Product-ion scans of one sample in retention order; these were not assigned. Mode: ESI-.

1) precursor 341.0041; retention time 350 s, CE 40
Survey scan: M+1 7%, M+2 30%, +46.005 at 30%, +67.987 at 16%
166.992(98)
169.007(86)
188.996(87)
205.048(94)
212.995(69)
216.989(1000)
220.784(82)
236.995(634)
252.987(115)
257.003(173)
280.980(147)
300.991(90)
320.994(95)
341.006(475)

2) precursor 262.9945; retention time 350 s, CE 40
116.994(170)
128.995(402)
156.990(227)
166.992(352)
178.992(290)
179.012(187)
194.987(740)
202.993(272)
214.993(266)
222.982(558)
223.001(276)
242.984(710)
243.009(180)
262.991(1000)

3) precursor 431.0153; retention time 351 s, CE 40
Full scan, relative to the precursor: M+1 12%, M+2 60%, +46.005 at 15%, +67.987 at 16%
78.958(1000)
190.992(235)
202.992(218)
218.986(308)
222.998(500)
238.993(196)
240.989(168)
243.004(323)
246.980(179)
266.986(396)
286.994(290)
346.920(233)
362.951(234)
384.935(249)

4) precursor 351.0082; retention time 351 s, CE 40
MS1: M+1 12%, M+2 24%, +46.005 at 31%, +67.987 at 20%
116.995(162)
128.995(190)
140.995(346)
154.992(156)
170.987(155)
178.992(890)
198.999(410)
206.987(818)
226.993(1000)
247.000(919)
267.008(483)
287.012(148)
331.001(147)
351.004(618)

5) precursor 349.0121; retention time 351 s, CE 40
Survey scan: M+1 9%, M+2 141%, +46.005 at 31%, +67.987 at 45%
140.994(572)
156.990(662)
161.001(1000)
176.996(938)
178.992(720)
181.007(884)
197.003(767)
204.991(891)
216.988(935)
224.996(955)
240.989(589)
245.005(602)
268.981(606)
329.008(583)

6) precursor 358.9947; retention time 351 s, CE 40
74.989(78)
166.991(54)
186.999(67)
202.991(49)
219.777(48)
230.985(52)
266.963(64)
268.943(208)
284.974(92)
318.982(62)
338.987(52)
342.961(463)
343.960(50)
358.992(1000)

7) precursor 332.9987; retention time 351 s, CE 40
140.995(351)
161.001(302)
178.990(158)
181.006(250)
188.996(591)
206.987(164)
209.002(678)
216.988(203)
229.010(453)
244.981(175)
249.018(255)
272.974(201)
312.985(188)
332.995(1000)

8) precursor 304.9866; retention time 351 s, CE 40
140.994(372)
154.991(1000)
161.001(624)
181.007(743)
192.989(283)
201.014(469)
216.989(370)
220.983(809)
221.021(233)
240.989(310)
244.980(383)
264.985(375)
286.972(392)
304.986(344)

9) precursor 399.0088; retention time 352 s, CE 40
78.958(1000)
96.968(258)
178.992(161)
190.992(241)
206.986(150)
210.998(263)
226.993(145)
231.006(226)
234.982(125)
254.989(160)
274.992(179)
331.041(140)
357.089(160)
379.002(122)

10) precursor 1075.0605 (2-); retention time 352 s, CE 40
256.109(58)
274.119(122)
280.239(31)
307.213(30)
470.298(50)
488.251(50)
552.375(29)
681.419(29)
770.348(39)
810.462(33)
1066.055(87)
1066.553(98)
1067.051(57)
1075.060(1000)

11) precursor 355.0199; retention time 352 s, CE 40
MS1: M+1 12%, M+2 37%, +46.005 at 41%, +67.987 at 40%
92.995(194)
140.994(194)
178.992(191)
190.992(990)
204.989(453)
210.998(1000)
219.168(435)
231.005(802)
251.013(365)
270.978(341)
274.994(201)
314.991(223)
335.011(259)
355.025(516)

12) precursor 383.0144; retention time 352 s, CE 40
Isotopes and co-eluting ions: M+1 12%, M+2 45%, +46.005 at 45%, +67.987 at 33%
94.993(166)
116.995(258)
140.995(174)
178.993(206)
190.992(782)
210.999(418)
218.986(649)
231.005(198)
232.984(196)
238.993(1000)
259.000(750)
279.008(413)
299.013(217)
302.989(170)

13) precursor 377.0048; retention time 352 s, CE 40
185.002(44)
188.997(42)
198.067(164)
209.003(43)
220.107(78)
241.073(1000)
242.077(47)
268.944(215)
268.983(45)
284.974(469)
309.058(73)
342.962(171)
358.993(478)
359.996(60)

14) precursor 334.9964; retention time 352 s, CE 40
115.920(279)
116.995(577)
166.992(419)
178.992(276)
182.987(513)
186.998(443)
190.992(549)
211.001(395)
230.987(322)
231.005(333)
266.984(309)
294.982(283)
314.985(340)
334.993(1000)

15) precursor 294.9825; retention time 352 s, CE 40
96.959(265)
140.994(446)
158.977(289)
171.005(337)
178.992(591)
190.992(299)
191.012(280)
206.987(802)
226.992(455)
230.986(1000)
234.979(597)
254.985(674)
266.986(299)
274.991(625)

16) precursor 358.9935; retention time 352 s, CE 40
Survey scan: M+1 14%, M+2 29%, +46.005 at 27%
74.990(88)
186.998(45)
202.991(36)
210.955(47)
219.234(55)
230.986(36)
266.964(56)
268.943(241)
284.974(97)
298.993(32)
340.980(46)
342.961(519)
343.961(52)
358.993(1000)

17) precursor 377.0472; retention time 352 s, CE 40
198.066(198)
204.989(42)
212.997(44)
233.006(48)
240.989(40)
241.073(1000)
242.077(64)
268.944(165)
284.974(370)
309.060(62)
316.987(38)
342.961(171)
358.994(412)
359.993(63)

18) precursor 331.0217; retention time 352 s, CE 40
128.995(376)
140.995(458)
143.011(305)
163.016(366)
178.992(1000)
187.000(370)
194.987(347)
202.993(403)
206.987(686)
207.007(420)
226.992(776)
246.998(478)
290.983(512)
310.996(349)

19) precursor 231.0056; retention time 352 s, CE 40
116.995(797)
140.995(212)
142.991(216)
147.005(138)
154.992(134)
162.998(227)
166.991(113)
170.986(262)
171.004(138)
182.987(1000)
190.992(909)
202.993(181)
210.980(668)
210.998(517)

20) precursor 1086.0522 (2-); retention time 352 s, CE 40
168.027(32)
256.109(30)
274.119(71)
280.239(35)
307.213(24)
470.299(44)
488.251(32)
510.233(38)
686.377(27)
703.401(30)
1077.048(90)
1077.544(106)
1078.040(57)
1086.052(1000)

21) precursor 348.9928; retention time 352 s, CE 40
116.927(1000)
128.994(516)
161.001(725)
176.996(926)
178.992(718)
181.008(739)
197.002(512)
201.014(492)
204.989(829)
216.989(810)
224.996(988)
240.989(523)
244.979(547)
268.982(532)

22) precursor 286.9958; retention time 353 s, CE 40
108.989(455)
116.994(790)
154.991(460)
163.016(245)
178.992(373)
182.987(1000)
202.993(639)
206.987(350)
218.987(224)
222.999(339)
226.993(448)
243.032(430)
247.002(316)
266.983(499)

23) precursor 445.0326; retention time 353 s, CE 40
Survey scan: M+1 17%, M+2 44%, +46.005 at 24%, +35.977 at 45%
185.001(131)
197.002(151)
198.066(187)
212.996(117)
217.007(146)
220.783(159)
233.002(140)
237.014(147)
240.990(161)
241.073(1000)
252.987(121)
284.973(133)
309.059(96)
358.994(137)

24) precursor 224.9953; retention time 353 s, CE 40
68.994(43)
76.969(32)
92.994(35)
111.005(66)
130.991(57)
156.990(42)
165.005(52)
176.996(47)
180.999(54)
204.989(370)
207.051(1000)
208.051(46)
208.975(96)
224.995(248)

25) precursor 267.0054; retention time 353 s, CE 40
116.927(581)
116.994(278)
128.995(263)
136.984(289)
138.018(577)
140.994(399)
151.000(244)
178.992(1000)
198.999(327)
206.987(950)
209.079(646)
226.993(871)
247.002(678)
249.110(282)

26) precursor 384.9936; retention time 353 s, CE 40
92.994(156)
112.984(1000)
116.995(116)
128.995(136)
180.972(116)
200.996(142)
216.990(268)
217.144(150)
221.003(160)
221.051(140)
232.984(117)
236.995(213)
240.989(155)
248.960(141)

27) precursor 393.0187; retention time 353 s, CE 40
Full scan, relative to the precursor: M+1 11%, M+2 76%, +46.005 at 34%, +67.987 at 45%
180.989(465)
200.996(676)
205.009(462)
216.990(421)
218.945(1000)
218.986(793)
221.003(578)
228.990(500)
240.989(727)
248.997(989)
264.990(428)
269.007(547)
360.993(524)
372.997(614)

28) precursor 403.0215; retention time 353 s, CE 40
115.919(280)
116.994(242)
130.943(250)
190.992(321)
209.079(1000)
210.999(245)
218.940(338)
218.984(524)
231.006(249)
238.992(486)
254.984(279)
259.000(324)
267.232(442)
382.999(323)

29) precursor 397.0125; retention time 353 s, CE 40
90.932(452)
146.923(330)
178.991(477)
185.001(376)
192.928(430)
206.987(323)
209.079(406)
216.989(348)
218.885(718)
228.990(330)
233.004(530)
244.985(355)
253.010(487)
397.007(1000)

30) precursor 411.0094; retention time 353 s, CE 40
128.995(255)
190.992(380)
196.133(698)
202.992(369)
206.897(271)
207.006(267)
214.144(1000)
218.987(495)
222.999(312)
238.994(493)
243.006(282)
266.989(433)
286.993(275)
411.009(833)

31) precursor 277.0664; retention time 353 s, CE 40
140.995(26)
141.091(112)
162.998(61)
181.084(77)
183.004(37)
188.996(46)
192.989(887)
209.079(1000)
212.995(117)
216.990(105)
228.989(49)
236.998(54)
256.985(71)
257.007(35)

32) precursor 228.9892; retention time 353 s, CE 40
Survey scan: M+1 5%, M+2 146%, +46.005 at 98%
68.995(115)
92.994(611)
112.984(215)
140.995(225)
142.991(453)
161.001(221)
168.989(75)
180.989(213)
181.007(129)
182.988(99)
188.996(340)
208.983(162)
209.002(343)
228.989(1000)

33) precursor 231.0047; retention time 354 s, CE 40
116.994(677)
130.992(160)
140.994(267)
142.991(150)
154.992(128)
162.998(157)
170.986(293)
171.005(113)
182.987(803)
190.992(1000)
202.992(161)
210.981(490)
210.999(613)
231.007(555)

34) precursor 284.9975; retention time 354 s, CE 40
128.995(212)
140.995(180)
154.992(212)
161.001(237)
176.996(177)
178.992(594)
181.008(277)
216.989(910)
219.097(190)
220.984(179)
224.997(243)
244.982(898)
264.988(718)
268.943(1000)

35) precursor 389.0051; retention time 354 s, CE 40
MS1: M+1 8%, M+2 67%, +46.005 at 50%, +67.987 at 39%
128.996(382)
152.996(411)
173.002(376)
178.992(470)
197.002(311)
200.997(318)
216.989(775)
219.192(933)
221.004(320)
241.072(1000)
244.985(469)
264.992(434)
284.997(379)
315.004(325)

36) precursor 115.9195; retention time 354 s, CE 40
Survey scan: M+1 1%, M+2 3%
99.925(435)
100.925(9)
115.920(1000)

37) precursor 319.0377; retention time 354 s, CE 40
116.994(276)
128.995(298)
166.992(531)
186.998(217)
190.993(140)
194.987(694)
202.993(145)
214.993(1000)
219.226(163)
235.000(424)
250.993(155)
255.008(147)
278.983(157)
298.998(148)

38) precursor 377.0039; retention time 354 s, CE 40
188.996(41)
198.066(186)
233.002(49)
240.993(46)
241.073(1000)
242.076(42)
268.943(155)
284.974(369)
309.060(76)
342.961(141)
344.940(34)
358.994(374)
359.994(45)
377.003(135)

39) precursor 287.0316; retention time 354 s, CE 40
108.989(368)
116.994(857)
154.991(557)
163.017(299)
178.992(563)
182.987(1000)
202.993(616)
206.987(501)
218.987(352)
222.999(386)
226.993(653)
243.032(695)
247.002(484)
266.984(746)

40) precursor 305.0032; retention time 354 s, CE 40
140.995(369)
154.992(1000)
161.001(630)
178.992(439)
181.007(807)
192.989(324)
201.014(523)
216.989(578)
220.983(857)
221.021(337)
224.998(270)
240.989(302)
244.981(561)
264.986(497)

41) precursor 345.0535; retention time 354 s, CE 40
173.001(71)
181.084(77)
190.992(73)
192.989(96)
200.996(108)
209.079(1000)
218.827(136)
221.003(93)
228.988(88)
256.982(133)
276.988(88)
277.066(384)
304.980(79)
324.989(121)

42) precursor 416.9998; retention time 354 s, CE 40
92.995(275)
115.920(264)
116.927(549)
178.992(363)
202.994(252)
206.987(270)
216.989(394)
219.035(1000)
224.997(241)
228.989(719)
244.984(326)
248.995(665)
376.989(246)
397.000(372)

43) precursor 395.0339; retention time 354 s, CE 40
102.947(260)
146.938(312)
178.992(174)
187.017(161)
190.927(262)
190.993(165)
199.133(175)
202.992(307)
218.791(351)
222.999(185)
226.993(154)
227.201(1000)
250.991(308)
270.998(162)

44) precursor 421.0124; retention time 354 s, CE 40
78.958(171)
102.948(133)
146.938(123)
152.995(208)
190.993(87)
218.760(85)
228.991(154)
233.003(93)
248.996(106)
253.217(1000)
256.984(121)
276.992(120)
296.998(119)
421.009(302)

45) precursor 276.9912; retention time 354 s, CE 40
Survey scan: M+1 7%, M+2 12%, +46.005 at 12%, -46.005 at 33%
140.995(40)
141.091(110)
162.998(50)
181.084(83)
188.996(49)
192.989(966)
209.079(1000)
212.995(131)
216.990(137)
228.988(59)
236.998(79)
256.984(95)
257.006(46)
276.991(192)

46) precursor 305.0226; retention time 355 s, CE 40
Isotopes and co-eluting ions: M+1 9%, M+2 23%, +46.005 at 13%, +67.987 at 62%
140.995(377)
154.992(1000)
161.001(649)
178.992(395)
181.007(770)
192.989(256)
201.014(544)
216.989(571)
220.983(832)
221.021(299)
244.980(516)
264.986(538)
286.971(286)
305.022(347)

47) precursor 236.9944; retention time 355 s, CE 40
92.994(91)
104.994(50)
128.994(49)
133.026(77)
142.991(184)
152.996(57)
166.992(72)
170.987(163)
176.996(103)
188.996(72)
197.002(130)
208.983(76)
216.989(1000)
236.998(679)

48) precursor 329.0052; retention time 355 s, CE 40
90.932(444)
128.995(307)
176.996(372)
192.928(334)
193.083(675)
200.995(380)
204.989(385)
224.996(382)
228.990(331)
240.988(1000)
248.998(334)
268.980(812)
288.987(604)
308.994(528)

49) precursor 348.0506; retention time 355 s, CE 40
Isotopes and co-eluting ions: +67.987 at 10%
103.919(653)
116.927(439)
171.102(693)
178.992(285)
204.990(261)
216.989(426)
224.996(299)
229.052(700)
240.990(247)
259.063(372)
264.990(258)
272.035(1000)
303.053(489)
348.054(375)

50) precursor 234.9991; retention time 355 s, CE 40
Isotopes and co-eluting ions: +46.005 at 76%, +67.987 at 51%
87.924(162)
92.995(169)
102.948(137)
103.919(232)
116.994(253)
128.994(316)
146.937(97)
166.992(624)
186.999(118)
194.987(828)
195.006(106)
206.988(258)
214.993(1000)
235.001(729)

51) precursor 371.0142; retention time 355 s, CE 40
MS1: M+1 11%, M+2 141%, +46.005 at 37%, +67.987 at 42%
92.995(431)
128.995(552)
140.995(477)
152.995(560)
178.992(1000)
198.999(412)
206.987(787)
216.989(480)
226.993(881)
242.987(450)
247.001(895)
266.986(454)
310.997(457)
350.996(498)

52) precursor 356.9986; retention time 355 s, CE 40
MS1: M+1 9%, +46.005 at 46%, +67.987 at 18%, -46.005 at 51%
92.995(281)
116.994(342)
128.995(299)
166.992(280)
185.001(249)
204.989(455)
232.982(599)
240.987(370)
252.988(363)
268.982(450)
316.989(296)
336.989(360)
338.989(286)
357.002(1000)

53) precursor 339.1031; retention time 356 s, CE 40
92.994(333)
112.984(820)
128.995(378)
166.992(501)
171.102(1000)
186.998(439)
193.084(308)
194.987(401)
214.993(466)
234.999(355)
239.090(807)
250.993(317)
278.985(391)
298.992(367)

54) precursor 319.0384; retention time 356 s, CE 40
116.994(360)
128.995(285)
166.992(637)
186.998(294)
194.987(803)
202.992(172)
214.993(1000)
219.764(163)
232.983(185)
235.000(489)
238.993(174)
250.990(252)
278.984(301)
298.997(273)

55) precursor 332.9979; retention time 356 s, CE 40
140.995(302)
161.001(336)
178.992(250)
181.008(226)
188.996(715)
209.002(705)
216.988(269)
229.009(551)
244.982(267)
249.018(317)
272.980(273)
292.987(278)
312.988(314)
332.995(1000)

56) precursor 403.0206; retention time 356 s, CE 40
92.994(204)
115.919(285)
152.995(268)
173.001(175)
190.993(354)
209.079(1000)
210.999(293)
218.987(260)
231.007(180)
238.991(354)
254.986(181)
258.999(286)
267.234(234)
382.999(253)

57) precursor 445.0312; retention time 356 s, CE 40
185.002(428)
197.002(465)
212.997(609)
217.008(569)
228.990(425)
233.003(405)
237.014(578)
240.991(507)
241.073(1000)
252.990(573)
260.998(344)
281.008(473)
321.016(291)
425.016(304)

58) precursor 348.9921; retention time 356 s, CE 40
116.927(628)
128.995(629)
161.001(680)
176.996(656)
178.992(752)
181.008(521)
204.989(713)
205.010(494)
216.988(1000)
224.995(904)
240.988(840)
244.979(630)
264.991(583)
268.981(538)

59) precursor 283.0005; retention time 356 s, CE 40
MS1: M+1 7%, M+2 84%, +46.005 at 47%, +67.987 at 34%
128.995(320)
166.992(384)
178.991(275)
179.011(276)
194.987(633)
198.998(205)
202.992(254)
214.993(492)
216.989(394)
222.981(466)
223.000(214)
242.985(797)
262.991(640)
283.001(1000)

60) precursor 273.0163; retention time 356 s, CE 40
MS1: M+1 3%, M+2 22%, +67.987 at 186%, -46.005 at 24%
92.994(264)
116.994(271)
128.995(264)
142.991(249)
149.001(237)
166.992(410)
169.007(650)
189.014(328)
204.989(415)
208.983(234)
212.997(298)
232.984(1000)
233.004(260)
252.987(637)

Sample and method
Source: Edwardsiella tarda
Acquired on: Agilent 6470A
Material: Bacterial cells
Treatment: control (no arginine)
Time: 5 h
Medium: M9 minimal medium
Strain: ATCC 15947
Sample: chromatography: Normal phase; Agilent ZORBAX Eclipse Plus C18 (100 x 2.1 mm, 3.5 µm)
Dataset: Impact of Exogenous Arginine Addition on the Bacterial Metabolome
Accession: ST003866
